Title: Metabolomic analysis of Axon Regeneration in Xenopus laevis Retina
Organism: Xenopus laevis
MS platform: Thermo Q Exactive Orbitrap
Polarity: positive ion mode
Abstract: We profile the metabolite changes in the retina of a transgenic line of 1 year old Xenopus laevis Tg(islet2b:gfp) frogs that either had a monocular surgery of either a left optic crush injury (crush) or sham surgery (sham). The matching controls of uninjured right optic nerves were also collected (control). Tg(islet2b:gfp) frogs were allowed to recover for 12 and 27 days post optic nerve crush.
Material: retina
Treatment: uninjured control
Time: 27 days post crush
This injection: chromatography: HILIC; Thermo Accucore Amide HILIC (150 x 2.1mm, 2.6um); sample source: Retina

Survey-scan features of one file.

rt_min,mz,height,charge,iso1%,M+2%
5.21,137.118,2.6e5,-,-,-
5.21,114.128,2.5e5,-,-,-
5.21,240.967,2.4e5,-,-,-
5.21,97.040,2.1e5,-,-,-
5.21,150.058,2.1e5,-,-,-
5.21,496.339,2.1e5,1,33,-
5.21,232.896,2.1e5,-,-,-
5.21,135.092,2.1e5,1,16,-
5.21,190.912,2.0e5,-,-,-
5.21,112.896,2.0e5,-,-,-
5.21,82.053,2.0e5,-,-,-
5.21,271.130,2.0e5,-,-,-
5.21,90.092,1.9e5,-,-,-
5.21,88.076,1.9e5,-,-,-
5.21,240.180,1.9e5,-,-,-
5.21,166.086,1.9e5,-,-,-
5.21,96.922,1.9e5,-,-,-
5.28,79.990,1.9e6,-,-,-
5.28,285.334,4.6e5,-,-,-
5.28,158.964,2.6e5,1,1,-
5.28,256.299,2.2e5,-,-,-
5.47,79.990,3.4e5,-,-,-
5.47,74.097,2.7e5,-,-,-
5.63,104.107,2.7e5,-,-,-
5.84,104.107,1.9e5,-,-,-
5.94,104.107,1.4e6,1,8,-
6.29,104.107,1.5e6,1,5,-
6.29,284.330,2.1e5,-,-,-
6.35,104.107,1.2e6,-,-,-
6.40,104.107,1.6e6,-,-,-
6.47,74.097,3.8e5,1,5,-
6.47,284.330,3.4e5,1,21,2
6.47,86.097,2.2e5,1,5,-
6.47,79.990,1.9e5,-,-,-
6.47,102.092,1.9e5,1,5,-
6.62,104.107,5.4e5,-,-,-
6.66,105.042,6.0e5,-,-,-
6.73,105.042,4.8e5,1,7,-
6.76,284.330,2.2e5,1,20,2
6.78,104.107,1.7e6,-,-,-
6.96,284.330,3.5e5,1,21,2
7.04,104.107,3.7e5,-,-,-
7.11,104.107,2.5e5,-,-,-
7.13,284.330,2.0e5,1,20,2
7.24,104.107,3.0e5,-,-,-
7.31,104.107,1.5e6,1,5,-
7.43,74.097,2.1e5,-,-,-
7.46,284.330,4.3e5,1,20,2
7.51,74.097,2.5e5,1,6,-
7.53,104.107,1.1e6,1,0,-
7.55,104.107,2.0e6,1,0,-
7.55,102.092,2.1e5,1,5,-
7.76,104.107,3.4e5,1,6,-
7.76,284.330,2.1e5,1,20,-
7.93,74.097,3.1e5,1,4,-
8.04,104.107,9.9e5,1,6,-
8.04,284.330,3.0e5,1,19,2
8.04,74.097,2.1e5,1,5,-
8.25,284.330,2.3e5,1,22,-
8.30,104.107,1.2e6,1,5,-
8.30,74.097,2.6e5,1,5,-
8.42,104.107,5.7e5,-,-,-
8.42,105.042,2.4e5,-,-,-
8.46,104.107,6.4e5,1,13,-
8.56,284.330,3.0e5,1,20,2
8.56,113.107,2.7e5,1,7,-
8.56,86.097,2.1e5,1,5,-
8.56,83.061,1.9e5,-,-,-
8.58,104.107,9.1e5,-,-,-
8.75,104.107,1.6e6,1,5,-
8.86,102.092,2.2e5,1,6,-
9.15,102.092,1.9e5,-,-,-
9.26,105.042,4.5e5,-,-,-
9.28,104.107,4.0e5,1,11,1
9.31,104.107,9.1e5,-,-,-
9.36,105.043,2.0e5,-,-,-
9.45,104.107,3.5e5,-,-,-
9.68,104.107,2.8e5,-,-,-
9.73,74.097,3.6e5,1,4,-
9.73,113.107,1.9e5,1,6,-
9.89,105.042,3.1e5,-,-,-
9.90,104.107,2.7e5,1,8,-
9.97,104.107,2.6e5,-,-,-
10.15,105.042,2.5e5,1,5,-
10.57,104.107,2.6e5,-,-,-
10.59,105.042,2.3e5,1,5,-
10.78,104.107,1.0e6,1,5,-
10.78,74.097,3.2e5,1,4,-
10.86,102.092,2.0e5,1,6,-
11.51,104.107,1.3e6,-,-,-
11.56,104.107,1.8e6,1,5,-
11.56,102.092,4.2e5,1,5,-
11.58,104.107,6.5e5,1,14,-
11.58,105.042,4.8e5,1,8,-
11.58,74.097,2.3e5,-,-,-
11.63,104.107,1.7e6,-,-,-
11.63,102.092,4.0e5,-,-,-
11.63,113.107,2.8e5,-,-,-
11.63,83.061,2.4e5,-,-,-
11.68,74.097,6.6e5,-,-,-
11.74,74.097,4.2e5,-,-,-
11.74,102.092,2.4e5,-,-,-
11.75,102.092,2.1e5,-,-,-
11.79,113.107,3.6e5,-,-,-
11.82,104.107,3.5e5,-,-,-
11.91,105.043,1.1e6,1,4,-
11.91,113.107,4.2e5,1,7,-
11.91,86.097,3.3e5,-,-,-
11.91,83.061,2.7e5,1,4,-
11.95,104.107,2.2e6,1,0,-
11.95,105.043,8.3e5,1,6,-
11.96,284.330,5.7e5,1,18,-
12.02,86.097,2.8e5,1,5,-
12.14,74.097,8.3e5,-,-,-
12.14,105.043,6.0e5,1,5,-
12.14,113.107,2.6e5,1,6,-
12.14,86.097,2.6e5,-,-,-
12.17,104.107,1.4e6,1,9,-
12.17,105.042,3.7e5,1,8,-
12.23,104.107,3.9e5,-,-,-
12.26,105.043,6.3e5,-,-,-
12.26,113.107,2.1e5,1,10,-
12.30,284.330,9.4e5,1,20,2
12.30,86.097,4.2e5,-,-,-
12.35,74.097,1.6e6,1,4,-
12.35,105.043,6.8e5,1,5,-
12.35,102.092,6.8e5,1,5,-
12.35,83.061,2.0e5,-,-,-
12.38,104.107,7.5e5,-,-,-
12.42,74.097,3.2e5,-,-,-
12.45,284.330,1.6e6,1,19,2
12.45,105.042,8.5e5,1,4,-
12.45,86.097,6.2e5,1,5,-
12.45,113.107,3.4e5,1,6,-
12.45,105.111,2.3e5,1,4,-
12.45,279.092,2.1e5,1,20,-
12.45,332.330,2.1e5,1,22,4
12.49,104.107,5.6e5,1,1,2
12.52,74.097,3.4e5,-,-,-
12.56,102.092,4.2e5,-,-,-
12.57,105.111,3.6e5,-,-,-
12.57,113.107,3.1e5,1,7,-
12.57,83.061,2.8e5,1,6,-
12.61,74.097,2.8e5,-,-,-
12.66,74.097,2.2e6,-,-,-
12.66,86.097,7.7e5,-,-,-
12.70,102.092,9.7e5,-,-,-
12.70,86.097,7.9e5,-,-,-
12.75,105.043,1.8e6,1,5,-
12.75,83.061,5.6e5,1,5,-
12.75,105.111,5.6e5,1,5,-
12.75,88.113,4.6e5,1,5,-
12.75,113.107,4.5e5,1,7,-
12.75,332.330,4.0e5,1,22,3
12.75,102.128,3.4e5,1,7,5
12.75,273.167,3.4e5,1,16,-
12.75,352.182,3.2e5,1,23,-
12.75,279.093,3.1e5,1,19,-
12.75,256.299,2.9e5,1,16,-
12.75,298.310,2.9e5,1,22,-
12.75,304.299,2.8e5,1,21,2
12.75,282.315,2.4e5,1,20,6
12.75,167.154,2.3e5,1,10,-
12.75,144.982,2.1e5,1,4,-
12.75,79.990,2.1e5,-,-,-
12.75,203.175,2.0e5,1,10,-
12.75,146.117,2.0e5,1,7,-
12.78,102.092,3.2e5,-,-,-
12.78,86.097,2.7e5,-,-,-
12.85,105.111,1.7e6,1,3,-
12.85,88.113,1.3e6,1,6,-
12.85,113.107,1.2e6,1,7,-
12.85,102.128,1.1e6,1,7,-
12.85,83.061,1.1e6,1,4,-
12.85,273.167,7.6e5,-,-,-
12.85,256.299,6.6e5,-,-,-
12.85,279.093,6.5e5,-,-,-
12.85,282.315,6.0e5,-,-,-
12.85,203.175,4.5e5,-,-,-
12.85,324.150,4.1e5,-,-,-
12.85,300.325,3.4e5,1,20,-
12.85,313.198,3.4e5,1,17,-
12.85,217.104,3.4e5,-,-,-
12.85,111.092,3.3e5,-,-,-
12.85,118.123,3.0e5,-,-,-
12.85,87.100,2.6e5,-,-,-
12.85,196.206,2.2e5,-,-,-
12.85,261.130,2.1e5,-,-,-
12.85,360.362,2.1e5,-,-,-
12.85,100.112,2.0e5,-,-,-
12.85,97.076,1.9e5,-,-,-
12.85,125.107,1.9e5,-,-,-
12.87,95.061,2.7e5,-,-,-
12.91,79.990,7.6e5,-,-,-
12.94,332.330,9.8e5,1,23,-
12.94,279.093,9.8e5,1,18,-
12.94,352.182,9.2e5,1,23,-
12.94,298.310,7.7e5,-,-,-
12.94,304.299,7.5e5,-,-,-
12.94,167.154,5.6e5,-,-,-
12.94,146.117,4.9e5,1,8,-
12.94,263.088,3.4e5,-,-,-
12.94,155.144,2.0e5,-,-,-
12.94,132.102,1.9e5,-,-,-
13.01,203.175,2.1e6,1,10,-
13.01,263.088,1.8e6,1,17,-
13.01,300.325,1.8e6,1,20,-
13.01,353.145,1.8e6,1,27,-
13.01,118.123,1.6e6,1,7,-
13.01,144.982,1.6e6,1,5,54
13.01,217.104,1.5e6,1,7,-
13.01,95.061,1.5e6,-,-,-
13.01,360.362,1.3e6,1,21,-
13.01,87.100,1.3e6,-,-,-
13.01,313.198,1.3e6,1,13,-
13.01,111.092,1.2e6,-,-,-
13.01,132.102,1.1e6,-,-,-
13.01,103.095,9.7e5,-,-,-
13.01,277.113,9.6e5,1,19,-
13.01,337.146,9.5e5,1,16,-
13.01,104.105,9.2e5,-,-,-
13.01,331.208,8.6e5,1,17,-
13.01,100.112,8.5e5,-,-,-
13.01,155.144,8.0e5,-,-,-
13.01,81.045,7.5e5,-,-,-
13.01,261.130,7.3e5,-,-,-
13.01,116.107,7.1e5,-,-,-
13.01,196.206,7.1e5,1,14,-
13.01,296.294,7.0e5,1,25,-
13.01,125.107,6.9e5,-,-,-
13.01,305.156,6.8e5,1,12,-
13.01,130.159,6.5e5,-,-,-
13.01,342.336,6.5e5,1,15,-
13.01,153.138,6.2e5,-,-,-
13.01,87.092,6.1e5,-,-,-
13.01,255.156,5.9e5,1,19,-
13.01,182.190,5.8e5,-,-,-
13.01,346.310,5.8e5,1,22,-
13.01,240.180,5.8e5,-,-,-
13.01,123.079,5.7e5,-,-,-
13.01,119.118,5.7e5,-,-,-
13.01,576.409,5.5e5,1,39,-
13.01,493.313,5.5e5,-,-,-
13.01,308.242,5.4e5,1,11,-
13.01,97.076,5.4e5,-,-,-
13.01,620.436,5.4e5,1,45,-
13.01,336.274,5.3e5,1,14,-
13.01,532.383,5.3e5,1,23,-
13.01,349.182,5.1e5,1,15,-
13.01,371.091,4.9e5,1,21,-
13.01,296.243,4.5e5,1,11,-
13.01,160.133,4.5e5,-,-,-
13.01,222.170,4.4e5,-,-,-
13.01,215.125,4.3e5,-,-,-
13.01,104.109,4.3e5,-,-,-
13.01,193.133,4.2e5,-,-,-
13.01,226.951,4.2e5,-,-,-
13.01,114.128,4.1e5,-,-,-
13.01,597.339,4.1e5,1,26,-
13.01,318.292,4.0e5,1,18,36
13.01,581.365,3.9e5,1,35,-
13.01,537.339,3.9e5,1,24,-
13.01,202.180,3.9e5,-,-,-
13.01,318.278,3.8e5,-,-,-
13.01,280.299,3.7e5,-,-,-
13.01,664.462,3.6e5,1,45,-
13.01,106.065,3.5e5,-,-,-
13.01,226.012,3.5e5,-,-,-
13.01,205.191,3.4e5,-,-,-
13.01,302.284,3.4e5,-,-,-
13.01,150.128,3.4e5,-,-,-
13.01,553.312,3.4e5,1,31,-
13.01,326.377,3.4e5,-,-,-
13.01,139.123,3.3e5,-,-,-
13.01,254.284,3.3e5,1,16,-
13.01,270.279,3.3e5,-,-,-
13.01,106.111,3.3e5,-,-,-
13.01,344.227,3.2e5,-,-,-
13.01,114.066,3.2e5,-,-,-
13.01,365.156,3.1e5,-,-,-
13.01,685.391,3.1e5,-,-,-
13.01,641.365,3.1e5,1,34,-
13.01,312.289,3.1e5,-,-,-
13.01,136.112,3.1e5,-,-,-
13.01,228.268,3.1e5,-,-,-
13.01,625.391,3.1e5,1,29,-
13.01,208.039,3.0e5,-,-,-
13.01,314.305,3.0e5,-,-,-
13.01,393.208,3.0e5,-,-,-
13.01,268.211,2.8e5,-,-,-
13.01,330.315,2.8e5,-,-,-
13.01,94.066,2.8e5,-,-,-
13.01,414.336,2.8e5,-,-,-
13.01,708.488,2.8e5,1,47,-
13.01,108.081,2.7e5,-,-,-
13.01,368.351,2.7e5,-,-,-
13.01,212.149,2.7e5,-,-,-
13.01,488.357,2.7e5,1,34,-
13.01,340.320,2.7e5,-,-,-
13.01,479.095,2.6e5,-,-,-
13.01,104.118,2.6e5,-,-,-
13.01,81.988,2.6e5,-,-,-
13.01,449.286,2.6e5,-,-,-
13.01,250.201,2.6e5,-,-,-
13.01,387.086,2.5e5,1,30,-
13.01,300.201,2.5e5,-,-,-
13.01,122.096,2.5e5,-,-,-
13.01,368.424,2.4e5,-,-,-
13.01,348.325,2.3e5,-,-,-
13.01,251.185,2.3e5,-,-,-
13.01,141.138,2.3e5,-,-,-
13.01,669.417,2.3e5,1,43,-
13.01,409.183,2.3e5,-,-,-
13.01,104.105,2.3e5,-,-,-
13.01,127.123,2.3e5,-,-,-
13.01,388.253,2.2e5,-,-,-
13.01,495.090,2.2e5,1,38,-
13.01,158.154,2.1e5,-,-,-
13.01,437.235,2.1e5,-,-,-
13.01,354.284,2.0e5,-,-,-
13.01,729.418,2.0e5,1,31,-
13.01,188.164,2.0e5,-,-,-
13.01,205.079,1.9e5,-,-,-
13.01,271.151,1.9e5,-,-,-
13.01,116.143,1.9e5,-,-,-
13.01,242.284,1.9e5,-,-,-
13.01,453.209,1.9e5,-,-,-
13.06,86.097,8.3e5,-,-,-
13.06,102.091,7.0e5,-,-,-
13.10,332.330,2.2e6,1,21,-
13.10,352.182,1.9e6,1,24,-
13.10,83.061,1.9e6,-,-,-
13.10,298.310,1.7e6,1,19,-
13.10,304.299,1.7e6,1,22,-
13.10,273.167,1.6e6,1,15,-
13.10,279.093,1.5e6,1,21,-
13.10,256.299,1.4e6,1,19,-
13.10,282.315,1.4e6,1,20,-
13.10,167.154,1.2e6,1,8,11
13.10,146.117,1.1e6,1,8,-
13.10,75.100,9.9e5,-,-,-
13.10,324.150,9.5e5,1,23,-
13.10,203.175,9.4e5,1,12,-
13.10,79.990,8.2e5,-,-,-
13.10,263.088,7.9e5,1,16,-
13.10,313.198,7.6e5,-,-,-
13.10,217.104,7.5e5,-,-,-
13.10,300.325,7.5e5,1,22,-
13.10,353.145,7.2e5,1,27,-
13.10,118.123,7.2e5,1,6,-
13.10,87.100,6.5e5,-,-,-
13.10,111.092,6.3e5,-,-,-
13.10,95.061,5.6e5,-,-,-
13.10,360.362,5.0e5,1,24,-
13.10,103.095,4.9e5,-,-,-
13.10,215.125,4.5e5,-,-,-
13.10,277.113,4.3e5,1,23,-
13.10,255.156,4.3e5,-,-,-
13.10,337.146,4.3e5,1,31,-
13.10,155.144,4.3e5,-,-,-
13.10,331.208,4.2e5,1,15,-
13.10,261.130,4.1e5,-,-,-
13.10,132.102,4.1e5,-,-,-
13.10,125.107,3.8e5,-,-,-
13.10,100.112,3.7e5,-,-,-
13.10,81.045,3.6e5,-,-,-
13.10,196.206,3.5e5,-,-,-
13.10,305.156,3.4e5,-,-,-
13.10,97.076,3.3e5,-,-,-
13.10,153.138,3.0e5,-,-,-
13.10,119.118,2.9e5,-,-,-
13.10,116.107,2.9e5,-,-,-
13.10,123.079,2.8e5,-,-,-
13.10,130.159,2.8e5,-,-,-
13.10,296.294,2.7e5,1,21,-
13.10,226.951,2.6e5,-,-,-
13.10,493.313,2.6e5,-,-,-
13.10,202.180,2.6e5,-,-,-
13.10,342.336,2.4e5,-,-,-
13.10,105.104,2.4e5,-,-,-
13.10,240.180,2.3e5,-,-,-
13.10,74.072,2.3e5,-,-,-
13.10,349.183,2.2e5,-,-,-
13.10,296.243,2.2e5,-,-,-
13.10,182.190,2.1e5,-,-,-
13.10,346.310,2.1e5,1,30,-
13.10,537.339,2.0e5,-,-,-
13.10,89.116,2.0e5,-,-,-
13.10,532.384,2.0e5,-,-,-
13.10,371.092,2.0e5,1,29,-
13.10,250.201,2.0e5,-,-,-
13.10,576.410,1.9e5,1,28,-
13.10,336.274,1.9e5,-,-,-
13.10,597.339,1.9e5,-,-,-
13.10,393.209,1.9e5,-,-,-
13.22,102.092,4.7e5,-,-,-
13.24,74.097,7.1e5,-,-,-
13.27,86.097,1.8e6,-,-,-
13.27,105.042,1.4e6,1,4,-
13.27,105.111,5.2e5,1,2,-
